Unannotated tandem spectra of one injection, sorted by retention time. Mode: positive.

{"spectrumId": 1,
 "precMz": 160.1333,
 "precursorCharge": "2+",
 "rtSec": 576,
 "ms2": [[55.055, 21], [58.066, 1], [59.050, 5], [60.082, 26], [83.050, 6], [101.060, 26], [160.133, 100]]}

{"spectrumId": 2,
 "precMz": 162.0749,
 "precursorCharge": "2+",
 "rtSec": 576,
 "ms2": [[57.034, 15], [58.066, 8], [59.074, 7], [60.082, 100], [85.029, 47], [102.092, 39], [103.039, 82]]}

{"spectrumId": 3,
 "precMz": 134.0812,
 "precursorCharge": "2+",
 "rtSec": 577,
 "ms2": [[70.066, 38], [88.076, 100], [98.061, 5], [116.071, 10], [134.081, 7]]}

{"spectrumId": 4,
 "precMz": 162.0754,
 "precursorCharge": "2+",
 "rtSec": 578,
 "ms2": [[57.034, 16], [58.066, 9], [59.074, 7], [60.082, 100], [85.029, 49], [102.092, 38], [103.039, 85]]}

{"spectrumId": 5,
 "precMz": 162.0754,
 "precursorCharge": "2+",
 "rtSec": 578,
 "ms2": [[57.034, 13], [58.066, 8], [59.074, 6], [60.082, 100], [85.029, 44], [102.092, 38], [103.039, 86]]}

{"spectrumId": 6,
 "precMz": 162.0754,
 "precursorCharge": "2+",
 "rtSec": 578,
 "ms2": [[57.034, 13], [58.066, 7], [59.074, 8], [60.082, 100], [85.029, 46], [102.092, 37], [103.039, 85]]}

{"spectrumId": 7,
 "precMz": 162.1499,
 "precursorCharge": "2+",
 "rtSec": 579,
 "ms2": [[57.034, 15], [58.066, 8], [59.074, 7], [60.082, 100], [85.029, 43], [102.092, 38], [103.039, 97]]}

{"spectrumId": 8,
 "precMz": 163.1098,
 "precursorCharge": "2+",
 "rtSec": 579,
 "ms2": [[57.034, 13], [58.038, 10], [58.066, 10], [59.074, 5], [60.082, 100], [61.079, 9], [61.085, 72], [85.029, 39], [86.032, 40], [102.092, 19], [103.039, 68], [103.095, 41], [104.043, 91]]}

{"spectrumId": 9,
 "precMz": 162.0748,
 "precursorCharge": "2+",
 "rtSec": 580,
 "ms2": [[57.034, 13], [58.066, 8], [59.074, 6], [60.082, 100], [85.029, 44], [102.092, 35], [103.039, 82]]}

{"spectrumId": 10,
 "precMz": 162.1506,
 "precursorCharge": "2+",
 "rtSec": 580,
 "ms2": [[57.034, 17], [58.066, 10], [59.074, 8], [60.082, 100], [85.029, 50], [102.092, 37], [103.039, 79]]}

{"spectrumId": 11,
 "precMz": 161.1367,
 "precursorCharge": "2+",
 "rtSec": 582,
 "ms2": [[55.055, 11], [56.058, 11], [58.066, 1], [59.050, 3], [60.053, 1], [60.082, 16], [61.085, 8], [83.050, 2], [84.045, 1], [84.053, 4], [101.060, 10], [102.064, 16], [144.066, 1], [161.137, 100]]}

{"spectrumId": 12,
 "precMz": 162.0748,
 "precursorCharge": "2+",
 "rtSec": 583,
 "ms2": [[57.034, 13], [58.066, 7], [59.074, 5], [60.082, 100], [85.029, 43], [102.092, 35], [103.039, 87]]}

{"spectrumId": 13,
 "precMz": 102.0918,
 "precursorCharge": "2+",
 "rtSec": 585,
 "ms2": [[52.337, 5], [58.066, 51], [59.074, 58], [74.097, 7], [102.092, 100]]}

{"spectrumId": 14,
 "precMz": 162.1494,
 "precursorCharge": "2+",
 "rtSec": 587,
 "ms2": [[57.034, 8], [58.066, 5], [59.074, 4], [60.082, 100], [85.029, 31], [102.092, 30], [103.039, 90]]}

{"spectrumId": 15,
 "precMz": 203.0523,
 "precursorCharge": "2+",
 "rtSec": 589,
 "ms2": [[70.066, 88], [203.053, 100], [215.799, 16]]}

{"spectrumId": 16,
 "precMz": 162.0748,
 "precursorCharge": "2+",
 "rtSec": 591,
 "ms2": [[57.034, 14], [58.066, 9], [59.074, 6], [60.082, 100], [85.029, 45], [102.092, 36], [103.039, 88]]}

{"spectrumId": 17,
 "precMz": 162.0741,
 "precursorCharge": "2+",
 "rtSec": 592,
 "ms2": [[57.034, 14], [58.066, 7], [59.074, 7], [60.082, 100], [85.029, 46], [102.092, 39], [103.039, 86]]}

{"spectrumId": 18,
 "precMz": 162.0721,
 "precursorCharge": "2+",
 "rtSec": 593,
 "ms2": [[57.034, 15], [58.066, 9], [59.074, 7], [60.082, 100], [85.029, 49], [102.092, 37], [103.039, 83]]}

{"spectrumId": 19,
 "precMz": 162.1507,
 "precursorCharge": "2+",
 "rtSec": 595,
 "ms2": [[57.034, 14], [58.066, 8], [59.074, 6], [60.082, 100], [85.029, 49], [102.092, 37], [103.039, 84]]}

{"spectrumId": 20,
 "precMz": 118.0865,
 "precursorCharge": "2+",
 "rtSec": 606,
 "ms2": [[69.034, 19], [72.081, 11], [87.045, 100], [100.076, 29], [118.087, 20]]}

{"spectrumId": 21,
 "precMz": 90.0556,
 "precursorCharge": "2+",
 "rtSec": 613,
 "ms2": [[70.342, 10], [72.082, 64], [74.062, 8], [78.268, 8], [83.032, 9], [90.056, 100], [94.670, 8], [103.772, 8]]}

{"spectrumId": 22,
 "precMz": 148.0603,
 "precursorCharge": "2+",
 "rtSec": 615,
 "ms2": [[56.050, 60], [74.061, 12], [74.796, 5], [85.065, 6], [96.802, 6], [100.534, 7], [102.055, 100], [114.675, 7], [168.633, 6]]}

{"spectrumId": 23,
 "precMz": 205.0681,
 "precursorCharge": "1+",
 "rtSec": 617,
 "ms2": [[54.188, 1], [62.658, 1], [188.070, 2], [199.942, 1], [205.068, 100]]}

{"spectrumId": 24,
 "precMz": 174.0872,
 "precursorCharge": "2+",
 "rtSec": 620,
 "ms2": [[60.056, 8], [68.050, 7], [70.066, 67], [71.050, 12], [114.055, 100], [174.088, 44]]}

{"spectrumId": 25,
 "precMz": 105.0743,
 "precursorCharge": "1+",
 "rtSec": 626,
 "ms2": [[79.886, 24], [87.064, 100], [88.076, 27], [105.074, 59]]}

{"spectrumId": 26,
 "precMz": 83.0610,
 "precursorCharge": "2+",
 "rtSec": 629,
 "ms2": [[51.736, 46], [56.166, 47], [83.061, 100], [85.831, 45], [94.135, 47], [99.520, 44]]}

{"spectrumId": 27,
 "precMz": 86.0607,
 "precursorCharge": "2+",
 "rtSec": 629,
 "ms2": [[52.517, 8], [56.548, 9], [57.034, 100], [63.704, 8], [79.765, 8], [83.918, 8], [86.061, 28]]}

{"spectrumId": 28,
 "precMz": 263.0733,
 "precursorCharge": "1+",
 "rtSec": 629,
 "ms2": [[108.880, 1], [126.052, 1], [157.078, 1], [180.154, 1], [241.156, 1], [263.074, 100]]}

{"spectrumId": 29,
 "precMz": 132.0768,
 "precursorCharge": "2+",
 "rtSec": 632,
 "ms2": [[86.061, 6], [87.056, 4], [90.056, 100], [132.077, 64]]}

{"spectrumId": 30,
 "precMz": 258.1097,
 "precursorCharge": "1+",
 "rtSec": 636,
 "ms2": [[60.082, 9], [71.074, 5], [86.097, 14], [98.985, 7], [104.107, 100], [125.000, 12], [184.074, 5], [258.110, 41]]}

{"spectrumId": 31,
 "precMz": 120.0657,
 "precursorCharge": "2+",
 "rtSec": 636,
 "ms2": [[56.050, 70], [57.034, 7], [74.061, 100], [102.055, 21], [120.066, 6]]}

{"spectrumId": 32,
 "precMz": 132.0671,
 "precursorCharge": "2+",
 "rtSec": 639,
 "ms2": [[86.061, 4], [90.056, 100]]}

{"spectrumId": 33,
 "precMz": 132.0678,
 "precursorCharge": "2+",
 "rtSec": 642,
 "ms2": [[90.056, 100]]}

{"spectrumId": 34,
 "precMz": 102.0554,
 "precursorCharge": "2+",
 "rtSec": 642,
 "ms2": [[56.050, 100], [74.097, 5], [84.045, 6], [102.055, 11]]}

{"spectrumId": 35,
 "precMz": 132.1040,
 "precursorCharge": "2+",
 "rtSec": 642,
 "ms2": [[90.056, 100]]}

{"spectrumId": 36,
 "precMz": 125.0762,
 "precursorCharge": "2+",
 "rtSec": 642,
 "ms2": [[60.057, 70], [78.068, 100], [78.265, 4], [84.045, 5], [107.066, 24], [107.074, 4], [143.187, 4]]}

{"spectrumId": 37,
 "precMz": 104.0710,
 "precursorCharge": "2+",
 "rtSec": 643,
 "ms2": [[54.092, 15], [57.034, 48], [58.066, 42], [59.345, 17], [60.082, 92], [78.235, 18], [86.061, 100], [88.357, 15], [104.071, 52]]}

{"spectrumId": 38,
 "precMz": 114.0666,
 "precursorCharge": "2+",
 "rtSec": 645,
 "ms2": [[68.050, 11], [86.072, 12], [92.822, 3], [98.401, 3], [114.067, 100]]}

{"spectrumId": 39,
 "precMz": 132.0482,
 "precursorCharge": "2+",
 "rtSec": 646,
 "ms2": [[90.056, 100]]}

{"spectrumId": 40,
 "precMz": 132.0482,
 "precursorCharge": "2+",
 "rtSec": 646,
 "ms2": [[90.056, 100]]}

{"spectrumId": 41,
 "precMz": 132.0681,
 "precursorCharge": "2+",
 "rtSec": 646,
 "ms2": [[90.056, 100]]}

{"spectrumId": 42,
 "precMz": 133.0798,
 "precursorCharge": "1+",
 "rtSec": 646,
 "ms2": [[90.056, 58], [91.059, 100], [133.081, 80]]}

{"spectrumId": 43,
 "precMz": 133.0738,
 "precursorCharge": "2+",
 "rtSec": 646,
 "ms2": [[90.056, 54], [91.059, 100]]}

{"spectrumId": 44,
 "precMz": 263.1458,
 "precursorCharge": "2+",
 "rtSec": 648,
 "ms2": [[90.056, 12], [132.077, 100]]}

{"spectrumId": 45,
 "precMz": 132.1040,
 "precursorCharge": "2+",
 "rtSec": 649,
 "ms2": [[87.056, 5], [90.056, 100]]}

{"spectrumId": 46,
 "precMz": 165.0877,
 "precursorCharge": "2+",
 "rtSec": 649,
 "ms2": [[60.057, 4], [88.061, 4], [89.069, 18], [100.056, 8], [102.072, 8], [118.079, 100], [165.088, 36]]}

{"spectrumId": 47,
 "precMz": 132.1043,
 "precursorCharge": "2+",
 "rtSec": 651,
 "ms2": [[90.056, 100]]}

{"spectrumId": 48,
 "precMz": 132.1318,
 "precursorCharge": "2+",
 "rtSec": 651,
 "ms2": [[90.056, 100]]}

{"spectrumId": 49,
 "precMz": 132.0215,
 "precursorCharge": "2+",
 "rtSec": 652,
 "ms2": [[90.056, 100]]}

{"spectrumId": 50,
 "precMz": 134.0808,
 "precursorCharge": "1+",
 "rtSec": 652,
 "ms2": [[91.059, 16], [92.060, 100], [134.081, 77]]}

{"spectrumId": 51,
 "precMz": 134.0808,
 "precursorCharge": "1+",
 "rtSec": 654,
 "ms2": [[91.059, 16], [92.060, 100], [134.081, 79]]}

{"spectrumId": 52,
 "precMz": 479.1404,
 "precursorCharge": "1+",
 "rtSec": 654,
 "ms2": [[90.056, 16], [132.077, 100]]}

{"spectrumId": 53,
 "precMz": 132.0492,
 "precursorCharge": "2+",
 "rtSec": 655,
 "ms2": [[90.056, 100]]}

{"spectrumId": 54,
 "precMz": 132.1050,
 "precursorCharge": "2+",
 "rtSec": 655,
 "ms2": [[90.056, 100]]}

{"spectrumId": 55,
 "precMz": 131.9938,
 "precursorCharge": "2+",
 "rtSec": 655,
 "ms2": [[90.056, 100]]}

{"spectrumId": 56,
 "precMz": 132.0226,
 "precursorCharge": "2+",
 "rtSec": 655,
 "ms2": [[90.056, 100]]}

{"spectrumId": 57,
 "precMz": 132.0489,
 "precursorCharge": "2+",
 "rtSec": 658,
 "ms2": [[90.056, 100]]}

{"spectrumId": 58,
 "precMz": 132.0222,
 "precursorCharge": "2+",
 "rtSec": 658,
 "ms2": [[90.056, 100]]}

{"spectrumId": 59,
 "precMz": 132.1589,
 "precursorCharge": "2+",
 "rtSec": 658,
 "ms2": [[90.056, 100]]}

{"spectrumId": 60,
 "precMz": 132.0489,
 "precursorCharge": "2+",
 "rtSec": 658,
 "ms2": [[90.056, 100]]}

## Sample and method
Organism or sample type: Mus musculus
Acquired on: Thermo Q Exactive HF hybrid Orbitrap
Study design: Neonatal mice were made hyperglycemic with streptozotocin to model phase I retinopathy of prematurity, and retinas at postnatal day 10 were compared with vehicle-injected controls. The study asks how hyperglycemia changes retinal amino acid and metabolite profiles.
Run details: strain: C57BL/6J; material: Retina; method: HILIC; SeQuant ZIC-pHILIC (150 x 2.1mm, 5um); treatment: streptozotocin 50 mg/kg/day i.p. P1-P9; time: postnatal day 10; extract: 80% methanol; health: hyperglycemia-associated retinopathy (phase I ROP model)
Study: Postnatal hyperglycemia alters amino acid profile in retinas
